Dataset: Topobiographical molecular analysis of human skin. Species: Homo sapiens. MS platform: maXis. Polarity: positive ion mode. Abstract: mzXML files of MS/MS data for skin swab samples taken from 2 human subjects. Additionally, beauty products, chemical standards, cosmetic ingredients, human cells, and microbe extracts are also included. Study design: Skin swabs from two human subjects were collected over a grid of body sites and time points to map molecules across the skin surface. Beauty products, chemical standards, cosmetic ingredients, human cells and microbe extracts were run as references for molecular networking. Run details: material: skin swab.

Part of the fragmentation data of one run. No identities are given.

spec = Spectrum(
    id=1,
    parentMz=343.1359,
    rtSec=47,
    productMz=[105.031,149.060,157.080,163.073,164.078,191.053,194.113,204.014,205.015,227.044,228.950,242.060,262.026,284.297,299.097,308.153,323.961,325.958],
    rel=[47,5,8,100,10,6,6,7,6,5,5,5,6,5,6,5,6,6]
)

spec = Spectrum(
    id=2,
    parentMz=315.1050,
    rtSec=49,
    productMz=[105.032,106.039,133.000,148.822,149.057,149.094,150.062,151.069,157.083,177.087,178.094,245.979,250.034,253.080,268.897,271.996,289.104,313.162],
    rel=[34,10,6,6,100,5,25,6,8,13,7,5,7,5,5,5,5,7]
)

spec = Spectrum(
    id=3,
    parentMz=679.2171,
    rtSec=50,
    productMz=[164.077,220.894,261.113,337.102,338.105,365.132,366.137,367.045,367.149,396.113,446.909,510.003,513.623,585.977],
    rel=[7,10,7,90,31,100,20,8,5,8,9,9,9,7]
)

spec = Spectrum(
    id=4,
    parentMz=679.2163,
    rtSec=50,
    productMz=[237.035,267.155,279.072,286.962,304.930,320.222,337.104,338.107,339.105,347.083,348.916,349.031,365.133,366.137,367.143,370.076,391.033,508.029,511.014,558.561,583.002,622.222,651.563],
    rel=[4,4,4,4,3,4,51,11,7,3,3,3,100,34,5,3,3,3,3,3,3,3,3]
)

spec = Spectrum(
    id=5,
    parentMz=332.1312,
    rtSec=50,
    productMz=[105.032,106.032,148.929,149.058,150.062,151.064,167.000,171.069,230.131,237.114,239.969,242.992,244.127,274.082,309.002],
    rel=[35,7,4,100,40,4,5,4,4,5,3,4,5,4,4]
)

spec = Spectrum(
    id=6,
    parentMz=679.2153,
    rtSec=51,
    productMz=[261.107,261.856,337.101,337.936,338.107,339.110,360.946,365.132,365.991,366.137,367.145,369.204,390.102,402.845,457.109,464.128,513.123],
    rel=[5,5,59,5,18,10,5,100,5,38,9,6,5,5,5,5,5]
)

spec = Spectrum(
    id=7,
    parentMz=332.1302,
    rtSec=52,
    productMz=[105.032,106.034,145.041,149.058,150.062,155.069,201.111,201.947,208.934,229.077,305.006,306.887,312.946],
    rel=[28,7,3,100,11,3,3,5,4,4,3,3,4]
)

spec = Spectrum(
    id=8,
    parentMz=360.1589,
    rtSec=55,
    productMz=[105.032,106.038,112.966,113.027,113.071,135.046,163.073,164.075,165.083,168.964,197.009,209.040,255.200,275.064,292.063,297.110],
    rel=[41,5,3,3,3,3,100,15,2,3,4,3,4,3,3,3]
)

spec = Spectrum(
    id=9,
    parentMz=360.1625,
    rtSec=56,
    productMz=[96.020,105.033,106.033,115.054,127.006,163.073,164.078,177.086,225.106,228.037,229.020,232.078,259.935,275.975,303.102,319.053,328.259,356.022],
    rel=[3,26,3,3,4,100,12,3,3,3,5,3,3,4,3,3,4,3]
)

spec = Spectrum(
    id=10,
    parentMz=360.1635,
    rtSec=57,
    productMz=[105.032,106.036,145.067,157.081,163.074,164.077,165.085,169.010,177.089,217.078,221.116,231.013,232.060,318.911,319.039,350.068],
    rel=[63,4,4,5,100,23,4,4,4,4,4,4,5,4,5,4]
)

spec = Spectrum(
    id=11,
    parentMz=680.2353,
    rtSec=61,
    productMz=[243.100,317.981,337.103,338.107,338.145,339.106,365.133,366.136,367.139,385.232,387.025,391.029,399.175,409.154,410.023,485.051,509.065,579.087,585.073,592.139,594.037,651.989,677.443],
    rel=[2,3,49,17,3,7,100,26,4,3,3,3,3,3,3,3,3,4,3,3,3,3,3]
)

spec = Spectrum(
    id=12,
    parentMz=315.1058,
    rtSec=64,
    productMz=[104.987,105.032,128.965,132.066,149.058,150.062,150.981,151.061,157.083,161.990,177.088,178.086,188.919,196.090,229.221,258.984,291.031,295.084,313.159],
    rel=[6,37,6,4,100,9,4,8,4,4,15,4,4,5,5,4,4,5,8]
)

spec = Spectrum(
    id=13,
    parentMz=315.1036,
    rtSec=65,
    productMz=[105.033,106.030,149.057,149.094,150.060,155.039,161.093,175.015,177.091,178.101,182.973,201.150,220.980,221.225,230.961,252.087,255.089,255.995,293.049,295.081,297.929,313.161],
    rel=[53,7,100,6,18,7,6,6,15,6,7,7,8,7,6,6,6,6,6,7,6,6]
)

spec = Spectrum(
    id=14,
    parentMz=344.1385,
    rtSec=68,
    productMz=[105.032,106.034,107.036,158.802,163.074,164.078,165.081,191.100,193.045,277.109,289.090,300.988,317.088,327.071],
    rel=[46,7,5,5,100,22,5,5,4,6,5,5,5,5]
)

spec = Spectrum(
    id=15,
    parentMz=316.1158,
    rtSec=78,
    productMz=[105.032,106.034,149.058,150.062,151.063,171.033,177.090,205.189,271.017,313.058],
    rel=[35,7,100,6,4,5,14,5,5,5]
)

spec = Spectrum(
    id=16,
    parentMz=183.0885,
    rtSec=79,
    productMz=[91.050,93.068,95.046,97.966,98.971,99.930,99.966,111.055,112.953,113.960,120.843,123.043,125.051,125.983,131.973,135.076,139.034,141.957,142.955,151.068,157.036,157.972,159.025,159.966,165.091,167.106,173.077,178.996],
    rel=[14,15,12,100,10,12,12,13,14,13,13,13,12,14,13,13,15,52,12,13,16,18,24,12,19,14,12,14]
)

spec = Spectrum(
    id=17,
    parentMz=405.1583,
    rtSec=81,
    productMz=[105.030,125.100,127.004,129.024,141.019,146.017,149.024,155.039,163.042,168.076,181.051,199.061,200.066,217.075,227.059,239.127,245.066,246.070,246.141,263.075,264.097,271.112,273.036,327.068,341.162,359.175,359.229,360.177],
    rel=[10,8,8,9,8,8,16,12,8,8,20,23,13,24,9,7,100,15,8,32,7,9,8,9,12,36,8,10]
)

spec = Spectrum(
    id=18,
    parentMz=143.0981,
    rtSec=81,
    productMz=[85.067,91.028,91.057,92.026,96.059,97.004,97.099,97.966,98.102,107.050,107.084,108.087,109.039,110.039,115.108,117.964,118.044,118.962,120.042,122.019,123.040,125.095,126.098,127.048,127.098,140.952,141.089,141.109],
    rel=[3,10,3,3,3,3,16,4,3,3,56,6,4,3,3,3,11,3,3,3,5,100,8,10,3,3,4,10]
)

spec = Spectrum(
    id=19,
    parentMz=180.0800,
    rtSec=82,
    productMz=[97.966,118.047,121.029,122.066,123.005,125.093,127.053,133.029,135.032,137.094,139.004,141.956,143.103,144.106,156.138,157.977,159.966,161.093,162.061,162.081,165.093,167.121,169.018,171.084],
    rel=[14,16,14,16,13,15,15,18,13,13,14,34,60,16,14,13,32,14,17,18,15,17,13,100]
)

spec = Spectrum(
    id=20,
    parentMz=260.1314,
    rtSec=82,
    productMz=[102.949,106.039,113.961,125.091,127.047,130.976,143.105,151.990,162.077,171.081,180.088,180.863,181.093,188.026,188.987,189.088,193.092,199.064,214.029,217.074,235.081,235.952,242.016,242.137,243.028,244.168,245.072,258.247],
    rel=[7,9,6,18,6,7,29,6,6,17,100,5,6,6,5,7,6,19,8,17,7,7,6,8,24,6,13,9]
)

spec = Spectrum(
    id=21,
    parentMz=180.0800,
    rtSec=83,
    productMz=[91.052,105.068,107.085,113.963,118.051,125.093,126.089,129.022,135.055,137.096,139.000,141.956,143.103,144.108,149.009,150.059,156.140,158.034,159.973,162.996,163.024,168.071,171.085,173.048,173.080,178.089],
    rel=[22,21,22,23,27,48,26,21,44,22,24,57,89,20,22,25,22,31,24,22,23,29,100,21,27,26]
)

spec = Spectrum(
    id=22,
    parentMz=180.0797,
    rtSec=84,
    productMz=[95.969,97.968,105.034,106.041,118.042,125.094,136.935,139.961,141.959,143.105,144.109,145.012,151.072,158.052,159.967,163.150,171.084,178.053,178.089],
    rel=[31,40,33,35,32,35,31,29,54,100,26,33,32,29,47,40,50,28,56]
)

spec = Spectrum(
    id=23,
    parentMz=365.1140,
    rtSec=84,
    productMz=[149.026,155.047,183.000,183.098,213.026,216.089,218.951,220.153,223.037,226.039,233.075,243.099,245.068,272.118,292.104,295.057,340.170,347.128,349.194,358.213,363.153],
    rel=[46,51,49,90,59,49,80,56,51,46,59,76,100,49,54,54,54,32,54,46,41]
)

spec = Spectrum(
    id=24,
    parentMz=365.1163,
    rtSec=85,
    productMz=[149.024,163.071,164.074,165.077,183.098,200.092,205.086,233.081,243.094,253.089,288.912,292.678,303.096,323.064,324.083,329.171,334.088,363.235],
    rel=[75,68,75,71,71,82,68,75,71,86,79,100,71,86,68,71,79,68]
)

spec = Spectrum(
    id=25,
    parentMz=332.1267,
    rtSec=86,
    productMz=[105.032,106.036,107.067,125.093,149.058,150.061,159.116,163.027,169.991,230.077,237.120,280.002,287.079,313.210,321.169],
    rel=[23,5,6,5,100,12,4,3,4,5,6,6,5,6,5]
)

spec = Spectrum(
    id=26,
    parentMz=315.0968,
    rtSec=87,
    productMz=[105.031,106.033,106.952,107.040,112.076,144.993,149.058,150.060,163.108,177.087,178.094,181.015,183.100,217.081,246.066,281.141,310.089,313.161],
    rel=[19,6,4,5,6,4,100,13,5,15,5,5,5,5,6,5,5,7]
)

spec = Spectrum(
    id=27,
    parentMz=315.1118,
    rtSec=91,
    productMz=[105.033,106.036,111.043,143.103,149.057,150.061,151.062,177.087,182.058,183.097,188.089,201.182,214.986,229.047,232.069,239.986,293.032,297.028,313.090,313.160,313.213],
    rel=[23,5,5,5,100,23,5,11,7,5,5,5,6,5,5,7,6,5,5,10,5]
)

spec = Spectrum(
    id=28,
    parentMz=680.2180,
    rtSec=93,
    productMz=[163.070,205.867,301.071,337.103,337.151,338.101,365.134,366.137,367.138,371.742,402.993,406.184,482.095,493.079,641.543],
    rel=[6,5,5,56,5,18,100,32,14,6,5,5,6,5,5]
)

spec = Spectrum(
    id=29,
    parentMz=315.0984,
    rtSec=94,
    productMz=[105.031,106.032,149.059,150.060,151.072,177.091,178.088,197.094,277.211,287.956,295.194,313.104,313.156,313.301],
    rel=[69,7,100,15,6,23,5,8,8,6,6,6,17,7]
)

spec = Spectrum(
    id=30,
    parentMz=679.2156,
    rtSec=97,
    productMz=[301.917,329.933,337.102,338.104,339.116,342.962,362.961,364.965,365.132,366.142,367.138,374.768,486.580,613.126],
    rel=[5,5,77,16,5,5,5,5,100,11,5,4,5,5]
)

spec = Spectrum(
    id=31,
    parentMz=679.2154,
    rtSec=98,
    productMz=[191.243,244.100,304.090,321.208,337.103,337.177,338.107,362.035,365.132,365.674,366.139,367.135,368.147,370.107,464.111,483.917,492.020,522.025,547.568,631.960,637.942],
    rel=[2,3,2,2,32,2,14,2,100,2,16,5,3,2,2,2,3,2,3,2,2]
)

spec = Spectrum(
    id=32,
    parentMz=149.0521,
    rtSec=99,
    productMz=[99.026,105.032,125.038,126.042,128.035,130.006,131.087,137.024],
    rel=[29,100,22,49,19,26,28,22]
)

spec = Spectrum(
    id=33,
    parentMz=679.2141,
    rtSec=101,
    productMz=[105.032,149.055,211.089,261.103,330.912,332.154,337.103,338.104,339.107,353.118,365.134,366.139,367.137,369.139,500.920,501.147,515.048,523.216,531.892,579.082,626.181,636.091,651.557],
    rel=[10,6,5,5,6,5,77,43,5,6,100,51,5,6,6,5,7,7,5,5,5,5,6]
)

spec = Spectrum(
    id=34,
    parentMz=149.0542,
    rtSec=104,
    productMz=[100.035,105.032,106.038,106.075,107.046,108.961,112.955,113.942,116.048,124.031,131.090,132.003,133.011,142.087,147.045,147.071,149.058],
    rel=[7,50,4,5,5,5,5,6,7,5,7,11,6,5,6,8,100]
)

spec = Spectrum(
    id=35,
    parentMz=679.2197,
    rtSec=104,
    productMz=[146.922,150.981,151.035,217.034,232.999,235.016,238.878,242.995,321.098,337.102,338.108,339.109,353.076,365.133,366.135,367.125,395.121,448.079,457.071,530.412,651.547],
    rel=[5,6,5,5,5,5,5,4,5,57,14,3,4,100,30,8,4,5,5,4,4]
)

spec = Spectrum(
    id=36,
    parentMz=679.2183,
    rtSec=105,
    productMz=[235.995,240.932,279.188,301.060,324.069,335.110,337.102,338.104,339.111,342.896,344.145,355.216,365.134,366.138,367.140,368.136,439.134,564.109,588.232,599.789,600.101,601.489,615.644,651.547],
    rel=[4,6,5,4,5,5,78,22,4,5,4,5,100,21,22,5,4,4,6,6,4,5,6,4]
)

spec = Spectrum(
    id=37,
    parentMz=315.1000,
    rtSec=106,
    productMz=[105.032,106.033,121.027,123.043,137.059,142.980,149.058,150.058,151.038,177.087,223.054,230.047,235.062,285.105,300.188,313.156],
    rel=[30,5,4,4,4,5,100,12,4,8,4,4,4,5,4,8]
)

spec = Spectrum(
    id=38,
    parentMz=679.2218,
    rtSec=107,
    productMz=[105.032,146.924,150.059,254.011,259.935,337.102,338.105,365.133,366.137,367.165,383.140,389.180,438.081,534.008,584.987,590.448,601.537,651.563,651.618],
    rel=[6,6,6,6,7,70,25,100,34,7,6,6,6,6,7,6,6,8,5]
)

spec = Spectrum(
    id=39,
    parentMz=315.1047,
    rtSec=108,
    productMz=[105.031,149.058,150.064,150.110,177.090,196.104,211.060,237.874,277.092,296.195,313.129,313.163,313.200],
    rel=[53,100,12,6,17,6,5,6,6,6,5,10,6]
)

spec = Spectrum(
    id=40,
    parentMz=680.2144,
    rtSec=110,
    productMz=[105.031,235.065,281.141,313.195,337.102,338.105,339.113,365.134,366.136,367.141,368.246,466.109,467.011,485.362,487.054,495.263,514.205,524.112,524.544,545.064,604.629,634.547,657.142],
    rel=[3,5,4,5,60,16,4,100,27,7,4,5,4,4,4,4,4,4,4,4,4,4,4]
)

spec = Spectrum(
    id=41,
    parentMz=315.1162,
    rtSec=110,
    productMz=[105.030,106.038,123.043,124.084,143.906,149.058,150.061,177.091,183.043,217.037,244.081,278.026,292.046,306.087,313.110,313.160],
    rel=[31,8,4,4,3,100,7,12,4,3,4,3,3,4,3,16]
)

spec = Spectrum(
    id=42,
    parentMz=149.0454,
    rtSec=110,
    productMz=[104.869,105.032,105.066,106.034,107.034,108.959,108.986,113.961,117.031,128.950,130.966,131.998,133.075,137.055],
    rel=[20,100,17,34,21,21,20,23,25,21,20,33,25,33]
)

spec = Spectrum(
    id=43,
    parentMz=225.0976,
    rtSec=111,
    productMz=[93.068,100.111,105.033,106.037,107.083,114.965,115.978,127.073,132.977,134.054,135.080,135.941,142.966,145.926,146.097,147.033,149.060,149.094,163.940,173.132,181.942,184.961,202.082,207.104,209.052,209.147,211.103,223.089],
    rel=[52,57,91,52,59,48,50,59,45,45,52,48,45,57,50,45,52,45,48,100,59,50,52,50,48,91,52,75]
)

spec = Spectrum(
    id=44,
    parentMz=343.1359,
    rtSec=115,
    productMz=[105.032,106.036,123.045,149.060,154.999,163.073,164.076,173.093,198.999,208.948,225.062,229.071,231.055,239.090,266.016,271.095,278.093,301.067,321.037,323.153,341.134,343.140],
    rel=[25,8,4,4,4,100,20,4,4,4,4,4,4,4,4,4,6,4,4,4,4,3]
)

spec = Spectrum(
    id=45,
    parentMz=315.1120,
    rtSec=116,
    productMz=[97.065,105.032,106.033,149.058,150.062,168.804,168.910,173.074,173.957,177.088,178.093,183.035,183.100,216.113,216.136,245.072,252.028,267.139,272.032,275.014,289.053,289.246,313.158,313.195],
    rel=[4,34,3,100,12,4,5,5,4,16,4,4,4,4,4,5,4,5,4,5,5,5,9,5]
)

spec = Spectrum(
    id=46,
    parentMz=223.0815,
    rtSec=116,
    productMz=[104.956,105.032,109.065,116.072,119.083,121.099,132.972,138.969,139.051,141.955,147.038,151.072,153.947,156.989,160.967,177.955,179.047,188.122,205.076,206.107,207.090,209.000],
    rel=[62,51,47,47,53,45,40,51,53,38,49,45,40,100,40,43,49,45,47,43,43,43]
)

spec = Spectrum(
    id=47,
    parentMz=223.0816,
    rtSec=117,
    productMz=[97.096,105.033,108.081,109.061,119.086,121.064,123.083,139.030,141.068,141.955,149.026,151.071,159.038,165.051,167.104,177.093,181.042,183.003,188.081,189.042,189.121,202.934,204.131,205.106,207.030,207.059,207.095,207.133],
    rel=[48,84,45,73,50,45,57,48,57,100,55,48,57,48,57,59,48,45,48,48,57,52,50,48,45,55,68,50]
)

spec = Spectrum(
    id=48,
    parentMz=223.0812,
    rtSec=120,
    productMz=[94.062,123.043,135.110,141.872,151.043,159.979,180.097,183.096,193.057,215.015,221.086],
    rel=[100,86,83,90,79,72,69,62,79,65,72]
)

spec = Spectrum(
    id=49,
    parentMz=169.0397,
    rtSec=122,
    productMz=[97.027,107.955,109.028,109.060,110.108,111.005,111.040,125.094,126.029,126.950,127.076,128.984,130.045,132.088,133.029,134.942,137.017,138.040,141.053,142.058,145.986,147.030,149.096,150.969,151.045,152.063,152.108,154.025],
    rel=[5,5,13,7,5,16,5,7,20,5,5,5,6,5,5,5,5,5,100,7,5,5,6,5,8,5,8,5]
)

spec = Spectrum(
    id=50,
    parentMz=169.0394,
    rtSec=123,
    productMz=[97.030,107.087,109.027,110.010,110.031,111.006,111.036,112.045,121.973,125.058,126.027,126.059,127.096,130.008,134.093,137.024,139.041,140.832,141.053,142.055,144.040,147.045,149.964,151.072,152.105,153.016,163.942,167.121],
    rel=[3,3,21,3,3,11,3,3,3,11,12,3,3,3,3,3,4,3,100,4,4,4,3,3,5,3,3,3]
)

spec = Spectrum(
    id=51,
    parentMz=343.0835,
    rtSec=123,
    productMz=[105.031,106.036,110.031,117.967,123.041,163.074,164.075,171.099,177.047,181.048,182.051,193.043,193.126,194.942,199.060,199.179,209.224,210.068,254.150,255.022,267.051,299.331,300.016,317.078,325.094,326.092,327.171],
    rel=[36,6,4,5,5,100,13,8,5,31,9,5,6,5,10,4,4,6,6,4,5,4,5,6,4,4,5]
)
